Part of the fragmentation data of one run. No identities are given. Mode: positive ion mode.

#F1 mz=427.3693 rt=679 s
"M/Z","INTENSITY"
"109.1033","3"
"135.0809","3"
"137.0964","7"
"139.0766","3"
"149.0972","12"
"151.0777","2"
"159.1199","3"
"163.1129","8"
"165.0922","100"
"166.0949","8"
"173.0970","2"
"175.1126","4"
"177.0920","16"
"177.1274","3"
"178.0968","2"
"179.1076","4"
"187.1135","4"
"189.0921","7"
"189.1296","4"
"191.1075","16"
"201.1291","4"
"203.1074","11"
"204.1130","3"
"205.1228","18"
"217.1222","3"
"219.1403","7"
"231.1380","5"
"233.1544","3"

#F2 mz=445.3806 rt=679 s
"M/Z","INTENSITY"
"137.0986","5"
"139.0768","4"
"149.0971","19"
"163.1143","13"
"165.0926","100"
"166.0954","10"
"173.0976","3"
"175.1134","7"
"177.0926","18"
"179.1077","5"
"187.1112","3"
"189.0909","8"
"189.1278","5"
"191.1074","21"
"192.1095","3"
"199.1141","3"
"203.1074","13"
"203.1446","5"
"204.1147","3"
"205.1230","30"
"206.1257","4"
"216.1175","3"
"217.1223","4"
"219.1384","7"
"231.1380","9"
"233.1569","4"
"261.1870","2"
"427.3616","4"

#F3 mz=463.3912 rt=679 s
"M/Z","INTENSITY"
"137.0964","3"
"149.0971","12"
"163.1143","10"
"165.0921","100"
"166.0953","10"
"175.1122","6"
"177.0923","16"
"179.1081","3"
"187.1128","3"
"189.0927","5"
"189.1278","4"
"191.1084","17"
"201.1279","4"
"203.1078","13"
"203.1435","4"
"204.1142","3"
"205.1236","27"
"206.1277","3"
"217.1234","5"
"219.1397","8"
"231.1382","9"
"233.1550","3"
"275.2028","2"
"289.2167","2"
"345.2792","2"
"399.3245","2"
"427.3573","13"
"428.3583","4"

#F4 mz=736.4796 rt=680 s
"M/Z","INTENSITY"
"130.0514","2"
"142.0355","2"
"162.0222","25"
"165.0925","64"
"166.0951","11"
"170.0292","2"
"179.0493","77"
"180.0523","5"
"181.0469","6"
"184.0733","3"
"189.0329","4"
"205.0719","2"
"205.1189","3"
"215.0539","2"
"233.0598","27"
"234.0600","5"
"245.0613","4"
"290.0792","5"
"291.0667","4"
"292.0676","2"
"308.0916","100"
"309.0962","11"
"310.0855","5"
"428.3596","6"
"429.3764","2"
"485.3615","5"
"605.4012","5"
"606.4035","2"

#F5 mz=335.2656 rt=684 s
"M/Z","INTENSITY"
"109.0973","42"
"130.9651","48"
"147.1165","43"
"232.1079","42"
"313.2116","100"

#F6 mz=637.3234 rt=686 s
"M/Z","INTENSITY"
"147.1170","13"
"148.1209","1"
"161.1328","2"
"163.0179","1"
"189.1649","2"
"227.0471","3"
"239.0471","8"
"260.9899","3"
"283.1096","2"
"295.1122","4"
"335.2600","1"
"337.0248","48"
"338.0319","6"
"355.0355","1"
"393.0864","50"
"394.0868","9"
"395.0910","1"
"413.0589","1"
"450.1599","1"
"469.0561","1"
"469.1163","12"
"470.1134","2"
"525.1785","44"
"526.1844","10"
"527.1848","2"
"581.2426","100"
"582.2465","35"
"583.2485","8"

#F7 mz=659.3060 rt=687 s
"M/Z","INTENSITY"
"123.0492","54"
"217.0411","51"
"317.1610","63"
"335.2564","100"
"378.1899","51"

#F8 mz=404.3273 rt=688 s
"M/Z","INTENSITY"
"103.0556","5"
"116.9721","3"
"119.9528","3"
"120.0812","100"
"121.0837","11"
"149.0614","3"
"150.9511","4"
"151.9852","4"
"166.0886","23"
"167.0943","4"
"179.9794","3"
"270.9194","4"
"327.7948","3"

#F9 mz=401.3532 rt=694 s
"M/Z","INTENSITY"
"91.0554","1"
"109.0637","5"
"111.1202","1"
"115.9665","4"
"117.9586","1"
"121.0612","1"
"133.9792","2"
"135.0806","1"
"136.0534","1"
"137.0610","100"
"138.0642","8"
"148.9602","3"
"149.0966","4"
"151.0772","5"
"159.0835","1"
"162.0686","2"
"163.0780","9"
"164.0806","2"
"176.0834","2"
"177.0923","32"
"178.0982","2"
"179.1006","2"
"191.1075","16"
"192.1120","3"
"219.0332","1"
"247.9295","2"
"311.9469","1"
"331.9497","1"

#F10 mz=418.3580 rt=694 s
"M/Z","INTENSITY"
"95.0855","4"
"108.0567","4"
"109.0659","3"
"136.0539","18"
"137.0599","69"
"138.0653","27"
"139.0674","4"
"149.0623","5"
"150.0693","12"
"151.0798","3"
"161.0610","9"
"162.0703","3"
"163.0767","10"
"175.0813","3"
"177.0921","100"
"178.0961","16"
"179.1876","3"
"191.1091","11"
"192.1176","12"
"204.1191","4"
"207.1317","3"
"219.1286","4"
"255.2104","4"
"262.1972","4"
"313.2010","4"
"331.2152","4"
"400.3342","88"
"401.3332","14"

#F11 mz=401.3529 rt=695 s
"M/Z","INTENSITY"
"109.0658","5"
"121.0651","1"
"137.0607","100"
"138.0650","7"
"149.0618","1"
"149.0972","2"
"151.0769","3"
"163.0771","10"
"164.0811","1"
"177.0922","33"
"178.0967","4"
"191.1084","12"
"192.1105","1"
"205.1233","1"

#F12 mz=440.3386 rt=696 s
"M/Z","INTENSITY"
"137.0604","3"
"149.1357","3"
"158.0352","100"
"159.0375","14"
"160.0497","16"
"161.0580","2"
"165.0922","4"
"176.0483","3"
"176.9880","5"
"177.0460","2"
"179.0036","3"
"192.9993","4"
"199.0713","17"
"213.0862","4"
"219.0696","2"
"232.0706","5"
"305.2835","64"
"306.2834","12"
"315.1656","4"
"422.3168","4"
"423.3224","2"

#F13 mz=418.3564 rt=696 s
"M/Z","INTENSITY"
"108.0567","2"
"109.1014","4"
"123.0458","2"
"123.1196","3"
"136.0529","26"
"137.0606","74"
"138.0680","36"
"139.0728","3"
"149.0617","4"
"149.0978","3"
"150.0679","12"
"151.0765","3"
"161.0610","5"
"162.0680","2"
"163.0760","8"
"175.0763","7"
"177.0919","100"
"178.0963","12"
"189.0890","2"
"191.1075","10"
"192.1142","4"
"204.1152","2"
"206.1306","2"
"217.1218","4"
"331.2161","2"
"400.3333","79"
"401.3367","20"
"402.3355","2"

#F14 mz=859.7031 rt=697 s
"M/Z","INTENSITY"
"305.2831","1"
"440.3253","63"
"441.3323","100"
"442.3360","26"
"443.3394","4"
"598.4207","2"
"856.6556","3"
"857.6602","19"

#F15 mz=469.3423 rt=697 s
"M/Z","INTENSITY"
"187.0041","3"
"187.0380","100"
"188.0415","11"
"205.0459","3"
"213.0859","2"
"228.0636","1"
"305.2767","1"

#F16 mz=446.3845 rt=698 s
"M/Z","INTENSITY"
"109.1014","7"
"135.0836","3"
"137.0965","10"
"149.0974","12"
"151.0777","9"
"163.1154","5"
"164.1168","3"
"165.0926","100"
"166.0941","16"
"167.0705","4"
"175.1125","7"
"177.0929","15"
"179.0722","3"
"189.0920","6"
"189.1339","5"
"191.1071","17"
"199.1158","5"
"201.1301","5"
"203.1104","9"
"203.1418","4"
"205.1238","14"
"206.1287","3"
"219.1414","7"
"233.1541","4"
"287.1942","3"
"295.1937","4"
"313.2056","4"
"331.2196","7"

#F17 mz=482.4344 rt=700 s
"M/Z","INTENSITY"
"85.0297","64"
"98.0567","44"
"201.9763","42"
"202.0603","100"
"273.0517","40"
"299.1548","40"
"304.3076","47"
"319.2562","53"

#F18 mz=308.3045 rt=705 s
"M/Z","INTENSITY"
"93.0704","46"
"94.0651","23"
"95.0854","46"
"98.0412","30"
"105.0731","40"
"109.0672","44"
"109.1025","48"
"119.0866","23"
"133.1036","21"
"154.1272","30"
"165.1275","40"
"182.1545","30"
"184.2077","89"
"200.8634","21"
"252.2360","100"
"253.2375","54"

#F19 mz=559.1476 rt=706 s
"M/Z","INTENSITY"
"110.0652","15"
"211.0943","14"
"223.0597","60"
"224.0646","59"
"225.0443","100"
"226.0653","41"
"226.9989","16"
"227.0370","56"
"228.0456","20"
"268.0005","19"
"282.0529","16"
"285.0121","38"
"286.0075","39"
"287.0072","78"
"288.0102","45"
"299.0602","70"
"300.0640","35"
"301.0623","66"
"302.0625","26"
"304.0192","36"
"306.0071","15"
"355.0692","15"
"356.0699","54"
"357.0675","82"
"358.0624","30"
"359.0371","14"
"373.0963","20"
"374.0894","15"

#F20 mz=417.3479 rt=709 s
"M/Z","INTENSITY"
"109.0648","6"
"109.0994","6"
"119.0859","9"
"121.1059","5"
"133.1054","8"
"135.1159","10"
"137.0588","8"
"145.1059","9"
"147.1185","15"
"149.1344","7"
"151.0766","8"
"151.1169","7"
"158.9831","5"
"159.1170","16"
"161.1332","85"
"173.1290","6"
"177.0874","10"
"187.1504","5"
"191.1061","6"
"255.2108","76"
"256.2114","7"
"273.2224","100"
"274.2255","27"
"399.3284","6"
"415.3047","7"

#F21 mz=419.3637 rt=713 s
"M/Z","INTENSITY"
"108.0582","2"
"109.0683","4"
"121.0681","5"
"121.1062","2"
"135.1181","2"
"136.0544","5"
"137.0607","100"
"138.0665","15"
"139.0726","2"
"145.1023","2"
"149.0986","4"
"151.0729","2"
"153.0603","2"
"159.0833","3"
"161.0611","2"
"161.1382","2"
"162.0666","4"
"163.0770","19"
"164.0796","4"
"176.0916","2"
"177.0918","86"
"178.0955","16"
"191.1072","38"
"192.1123","5"
"255.2107","9"
"256.2149","2"
"273.2199","5"
"400.3373","5"

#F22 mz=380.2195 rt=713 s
"M/Z","INTENSITY"
"131.0009","30"
"140.9868","13"
"142.9990","23"
"144.9968","12"
"145.0180","18"
"151.0086","13"
"153.0193","19"
"157.0162","20"
"159.0041","10"
"161.0133","16"
"170.9959","18"
"172.9947","14"
"174.9916","87"
"176.9881","23"
"181.0532","26"
"184.9885","12"
"185.0120","48"
"189.0083","100"
"191.0028","30"
"193.0536","12"
"195.0688","17"
"199.0294","54"
"201.0182","17"
"203.0216","36"
"205.0206","19"
"213.0435","20"
"215.0331","11"
"217.0371","17"

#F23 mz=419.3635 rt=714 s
"M/Z","INTENSITY"
"109.0644","3"
"109.1011","1"
"121.0657","2"
"123.0448","2"
"135.0803","2"
"136.0534","7"
"137.0603","100"
"138.0659","18"
"139.0684","1"
"149.0620","2"
"149.0969","5"
"150.0680","3"
"151.0752","2"
"153.0614","1"
"162.0676","2"
"163.0753","15"
"164.0797","2"
"176.0814","2"
"177.0919","77"
"178.0953","11"
"191.0063","2"
"191.1081","30"
"192.1116","5"
"205.1210","1"
"255.2083","3"
"400.3307","3"
"401.3459","2"

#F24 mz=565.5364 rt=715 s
"M/Z","INTENSITY"
"93.0724","9"
"95.0849","16"
"97.1016","14"
"107.0871","8"
"109.1028","27"
"121.1017","16"
"122.1049","7"
"125.0994","7"
"135.1187","29"
"136.1241","6"
"137.1345","9"
"149.1333","19"
"153.1278","13"
"163.1494","22"
"165.1631","7"
"167.1462","16"
"177.1616","15"
"181.1607","11"
"191.1782","17"
"205.1944","6"
"209.1918","6"
"223.2018","6"
"247.2434","57"
"248.2485","8"
"265.2541","100"
"266.2553","12"
"311.2212","6"
"529.4978","9"

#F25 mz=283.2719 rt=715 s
"M/Z","INTENSITY"
"79.0535","15"
"88.0761","12"
"91.0562","17"
"93.0704","84"
"95.0859","81"
"97.0670","58"
"97.1009","48"
"102.0971","27"
"107.0858","100"
"109.1040","50"
"111.0814","43"
"111.1180","30"
"116.1074","11"
"121.1037","98"
"123.1192","26"
"125.0973","41"
"135.1184","92"
"136.1191","28"
"138.1339","12"
"139.1124","46"
"149.1351","58"
"150.1405","13"
"153.1280","14"
"163.1497","41"
"177.1652","43"
"191.1792","16"
"247.2431","31"
"265.2533","11"

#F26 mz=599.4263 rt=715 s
"M/Z","INTENSITY"
"95.0841","3"
"97.0667","9"
"113.0977","51"
"114.0989","3"
"119.0867","2"
"123.1184","2"
"131.0844","3"
"135.0794","2"
"137.0988","2"
"147.0827","4"
"155.1078","100"
"156.1136","10"
"157.1087","3"
"159.0813","2"
"159.1160","2"
"169.1066","2"
"183.1134","3"
"195.1134","2"
"197.1320","2"
"199.1543","2"
"207.1151","2"
"232.1217","2"
"339.2250","9"
"357.2354","2"
"558.0309","2"
"596.5424","3"
"597.4046","2"
"599.4331","2"

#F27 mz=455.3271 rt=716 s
"M/Z","INTENSITY"
"85.0279","3"
"119.0870","4"
"121.1009","4"
"145.1042","3"
"149.1347","3"
"173.0218","100"
"174.0235","4"
"177.0922","3"
"189.1625","2"
"191.0319","3"
"227.2060","4"
"235.0911","2"
"256.2674","4"
"266.0316","3"

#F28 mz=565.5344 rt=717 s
"M/Z","INTENSITY"
"95.0871","12"
"97.1027","18"
"107.0871","11"
"109.1025","13"
"111.0817","11"
"111.1188","11"
"121.1020","25"
"123.1171","11"
"125.0965","12"
"135.1175","41"
"139.1118","13"
"149.1343","36"
"153.1280","19"
"163.1497","18"
"165.1637","10"
"167.1444","15"
"177.1647","18"
"181.1591","11"
"191.1802","17"
"195.1748","10"
"205.1988","9"
"209.1921","10"
"247.2428","68"
"248.2438","14"
"265.2532","100"
"266.2581","23"
"284.2991","8"
"529.4971","16"

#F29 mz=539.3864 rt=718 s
"M/Z","INTENSITY"
"131.0297","3"
"133.1070","3"
"205.1984","3"
"239.0099","3"
"256.2614","13"
"282.2853","5"
"283.2610","4"
"284.2975","3"
"295.0672","3"
"299.0632","4"
"303.0191","3"
"311.2908","6"
"312.2904","3"
"339.2526","4"
"351.0149","3"
"367.1862","3"
"379.1591","4"
"380.1533","4"
"395.1682","3"
"395.2548","100"
"396.2592","24"
"397.2610","5"
"399.1737","5"
"400.1805","4"
"536.2682","11"
"537.2401","3"
"537.2842","5"
"537.4104","10"

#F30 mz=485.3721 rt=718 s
"M/Z","INTENSITY"
"142.9440","23"
"202.0647","57"
"203.0723","23"
"219.0507","30"
"235.1323","23"
"295.1522","24"
"339.2227","28"
"443.3440","24"
"482.3697","100"
"483.3414","81"
"483.3712","58"

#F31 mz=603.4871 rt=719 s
"M/Z","INTENSITY"
"119.0859","3"
"139.1121","2"
"173.0926","3"
"184.0750","3"
"227.1070","3"
"240.2425","2"
"321.2142","15"
"322.2148","3"
"339.1460","3"
"339.2215","100"
"340.2254","9"
"341.2281","8"
"357.2307","20"
"358.2314","6"
"362.2400","2"
"601.4362","7"

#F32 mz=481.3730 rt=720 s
"M/Z","INTENSITY"
"155.0291","75"
"157.9880","92"
"166.9932","76"
"189.1253","84"
"193.0515","78"
"197.0426","82"
"199.0513","74"
"298.8958","75"
"304.9457","78"
"307.1861","100"
"314.9630","80"

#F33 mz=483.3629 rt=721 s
"M/Z","INTENSITY"
"109.1035","17"
"137.0998","12"
"209.0812","14"
"281.9277","14"
"293.1689","14"
"295.1581","15"
"344.9508","13"
"345.0085","14"
"423.2345","19"
"481.2876","13"
"481.3651","100"

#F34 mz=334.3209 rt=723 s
"M/Z","INTENSITY"
"81.0717","36"
"91.0553","29"
"93.0715","100"
"95.0510","41"
"95.0848","93"
"98.0587","30"
"107.0866","56"
"109.1021","57"
"110.0604","31"
"113.0817","23"
"121.1042","35"
"126.0895","37"
"132.0837","22"
"135.0773","23"
"138.1250","25"
"149.0934","41"
"149.1316","22"
"151.1147","29"
"154.1244","78"
"167.1288","26"
"168.1370","25"
"180.1399","32"
"182.1559","27"
"196.1683","27"
"218.8671","26"
"219.2112","33"
"224.2001","24"
"278.2489","34"

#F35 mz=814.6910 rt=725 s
"M/Z","INTENSITY"
"184.0751","93"
"481.3685","100"
"482.3691","36"
"483.3636","9"
"485.3696","5"
"811.5883","5"
"812.5452","6"

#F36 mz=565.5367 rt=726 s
"M/Z","INTENSITY"
"95.0860","16"
"109.1026","18"
"111.1160","13"
"121.1033","30"
"125.0963","13"
"135.1160","19"
"137.1289","12"
"139.1127","13"
"149.1326","46"
"153.1275","15"
"163.1508","20"
"167.1454","12"
"177.1629","23"
"181.1590","20"
"191.1784","13"
"195.1747","11"
"209.1942","10"
"213.1854","10"
"247.2417","78"
"248.2493","20"
"265.2529","100"
"266.2575","29"
"283.2617","11"
"311.2198","28"
"312.2370","11"
"339.2515","10"
"529.4954","20"
"563.4328","17"

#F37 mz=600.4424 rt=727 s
"M/Z","INTENSITY"
"107.0872","7"
"109.1049","12"
"119.0876","6"
"123.0820","11"
"130.0815","12"
"139.1088","9"
"145.0987","8"
"152.0906","5"
"159.1160","13"
"165.0955","6"
"219.1370","6"
"222.1566","6"
"237.1648","8"
"281.1841","6"
"299.2058","6"
"309.2251","5"
"321.2110","17"
"339.1694","6"
"339.2212","100"
"340.2228","9"
"352.2280","7"
"357.2259","13"
"483.3430","6"
"558.0220","11"
"585.4056","6"
"597.4370","7"
"598.4674","6"
"600.4391","6"

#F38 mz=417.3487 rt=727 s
"M/Z","INTENSITY"
"95.0862","3"
"105.0717","5"
"119.0851","2"
"133.1019","3"
"135.1189","5"
"145.1044","9"
"147.1180","15"
"149.1388","5"
"151.0739","5"
"159.1167","12"
"161.1332","28"
"162.1371","4"
"173.1343","11"
"174.1387","2"
"174.9895","3"
"187.1523","3"
"189.0133","2"
"191.0027","2"
"199.1456","3"
"213.1638","6"
"214.1702","3"
"215.1781","2"
"227.1822","2"
"255.2116","100"
"256.2155","26"
"257.2131","3"
"273.2227","52"
"274.2254","11"

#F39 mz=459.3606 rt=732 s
"M/Z","INTENSITY"
"109.1028","3"
"137.0976","3"
"149.0982","9"
"163.1131","6"
"164.0839","6"
"165.0548","2"
"165.0920","100"
"166.0962","10"
"173.0939","2"
"175.1122","5"
"177.0941","9"
"187.1127","2"
"189.0966","2"
"191.1087","11"
"201.1306","3"
"203.1082","10"
"203.1440","2"
"204.1147","3"
"205.1224","19"
"206.1279","2"
"217.1259","5"
"231.1394","7"
"331.2615","2"
"395.3259","3"
"413.3434","5"
"414.3454","6"
"441.3335","2"
"442.3463","2"

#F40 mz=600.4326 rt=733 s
"M/Z","INTENSITY"
"121.1015","7"
"135.0826","7"
"145.1017","8"
"147.0822","10"
"151.0813","13"
"157.1033","13"
"159.1181","13"
"161.1337","9"
"165.0935","45"
"181.1238","18"
"183.1148","11"
"190.1365","10"
"203.1436","35"
"207.1390","8"
"221.1546","100"
"222.1579","16"
"234.1612","8"
"247.1707","13"
"287.2042","17"
"299.2030","9"
"313.2159","12"
"325.2192","9"
"339.2256","7"
"340.2404","20"
"341.2448","8"
"352.2403","7"
"427.2817","9"
"440.2871","10"

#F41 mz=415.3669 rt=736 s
"M/Z","INTENSITY"
"109.1068","2"
"111.0423","2"
"123.0801","6"
"133.0341","3"
"133.1006","2"
"145.1031","3"
"147.1159","5"
"149.0948","2"
"149.1360","2"
"151.0757","100"
"152.0801","11"
"159.0842","2"
"159.1208","5"
"161.1342","28"
"162.1351","2"
"163.1113","5"
"165.0901","4"
"173.0993","2"
"177.0931","8"
"178.0955","3"
"191.1089","38"
"192.1103","5"
"199.1469","2"
"205.1241","11"
"219.1407","2"
"255.2136","18"
"271.2050","3"
"273.2221","25"

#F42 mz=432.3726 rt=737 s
"M/Z","INTENSITY"
"122.0727","2"
"123.0830","2"
"137.0619","2"
"138.0663","1"
"150.0686","24"
"151.0762","100"
"152.0822","17"
"163.0767","2"
"164.0838","3"
"175.0743","2"
"176.0836","2"
"177.0921","3"
"189.0901","3"
"191.1077","28"
"192.1134","4"
"203.1083","3"
"205.1205","2"
"217.1272","1"
"231.1398","1"
"414.3483","45"
"415.3574","14"
"416.3570","2"

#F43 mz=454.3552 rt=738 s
"M/Z","INTENSITY"
"133.1041","12"
"147.1195","12"
"151.0752","16"
"152.0776","15"
"166.1653","10"
"172.0497","100"
"213.0953","14"
"305.2837","59"

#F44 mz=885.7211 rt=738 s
"M/Z","INTENSITY"
"172.0506","1"
"305.2786","2"
"454.3409","100"
"455.3441","33"
"456.3492","4"
"602.3895","1"

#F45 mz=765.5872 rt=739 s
"M/Z","INTENSITY"
"135.1200","3"
"147.1184","4"
"161.1321","3"
"163.1482","3"
"189.1636","2"
"193.1246","2"
"201.1626","3"
"215.1852","4"
"229.1971","2"
"243.2107","4"
"245.1559","4"
"247.1710","4"
"261.1867","5"
"275.2027","3"
"309.2581","19"
"310.2596","7"
"321.2556","3"
"337.2542","17"
"338.2592","4"
"339.2654","5"
"355.2632","67"
"356.2674","21"
"357.2792","100"
"358.2828","23"
"373.2736","15"
"374.2747","6"
"729.5455","15"
"730.5504","9"

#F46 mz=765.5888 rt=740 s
"M/Z","INTENSITY"
"149.1335","2"
"161.1348","3"
"163.1496","2"
"175.1489","3"
"189.1646","2"
"195.1423","3"
"201.1656","2"
"215.1801","7"
"221.1546","3"
"227.1460","2"
"243.2113","2"
"245.1555","4"
"247.1716","3"
"261.1863","4"
"275.2018","3"
"309.2586","18"
"310.2635","5"
"337.2537","16"
"338.2550","3"
"339.2690","7"
"355.2639","67"
"356.2658","17"
"357.2786","100"
"358.2829","18"
"373.2744","13"
"374.2812","3"
"729.5441","13"
"730.5482","7"

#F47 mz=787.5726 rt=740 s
"M/Z","INTENSITY"
"135.1163","6"
"181.1210","7"
"184.0748","100"
"185.0763","15"
"320.2487","6"
"329.2495","6"
"355.2754","7"
"357.2795","44"
"395.2543","81"
"396.2543","14"
"397.2657","17"
"415.2794","27"
"416.2906","8"
"417.2870","6"
"506.3572","9"
"506.5002","7"
"524.5049","43"
"525.5030","17"
"526.5137","11"
"771.5618","11"
"772.5801","7"
"785.5945","11"

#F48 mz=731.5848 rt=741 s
"M/Z","INTENSITY"
"87.0928","6"
"95.0836","6"
"121.1034","8"
"134.9817","10"
"159.1136","5"
"163.1458","9"
"175.1477","10"
"181.1284","5"
"184.0148","5"
"184.0750","88"
"185.0811","6"
"195.1475","7"
"211.1004","5"
"215.1823","6"
"243.2140","8"
"247.1693","16"
"249.1882","6"
"321.2407","7"
"339.2701","15"
"340.2735","7"
"355.2627","11"
"357.2753","100"
"358.2784","29"
"359.2886","7"
"470.8122","13"
"471.2674","5"
"597.5091","8"
"619.4661","26"

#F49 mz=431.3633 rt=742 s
"M/Z","INTENSITY"
"122.0721","6"
"135.0833","6"
"137.0572","4"
"138.0642","6"
"147.1176","3"
"149.0964","4"
"150.0684","36"
"151.0760","100"
"152.0786","9"
"153.0859","4"
"159.0828","3"
"163.0768","6"
"164.0844","8"
"177.0915","5"
"189.0944","5"
"191.1071","49"
"192.1063","5"
"203.1062","3"
"205.1263","6"
"249.9090","4"
"251.0917","4"
"357.2823","10"
"373.1677","3"
"411.1837","3"
"414.3479","75"
"415.3495","11"
"428.2035","3"
"429.2664","3"

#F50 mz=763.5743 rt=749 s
"M/Z","INTENSITY"
"145.0972","4"
"147.0980","5"
"149.1352","5"
"161.1334","6"
"177.1777","5"
"181.1172","4"
"184.0730","26"
"213.1599","4"
"215.1819","5"
"221.1508","5"
"241.1566","4"
"261.1784","6"
"301.2227","5"
"309.2581","21"
"310.2598","5"
"335.2499","5"
"337.2508","43"
"338.2516","12"
"353.2468","12"
"355.2629","100"
"356.2667","23"
"357.2799","53"
"358.2850","11"
"371.2727","5"
"373.2772","24"
"375.2738","5"
"727.5244","9"
"728.5319","6"

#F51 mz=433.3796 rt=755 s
"M/Z","INTENSITY"
"95.0854","2"
"123.0806","3"
"150.0700","4"
"151.0767","100"
"152.0798","10"
"164.0842","1"
"177.0918","4"
"191.1081","19"
"192.1116","2"
"205.1230","6"
"414.3515","1"
"415.3476","1"

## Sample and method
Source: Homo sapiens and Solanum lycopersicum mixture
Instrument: maXis
This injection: material: mixture of human serum (NIST SRM 1950), human fecal extracts and tomato seedling extract; serum percent: 50; extract: 70/30 methanol/water, SPE Oasis HLB
Study: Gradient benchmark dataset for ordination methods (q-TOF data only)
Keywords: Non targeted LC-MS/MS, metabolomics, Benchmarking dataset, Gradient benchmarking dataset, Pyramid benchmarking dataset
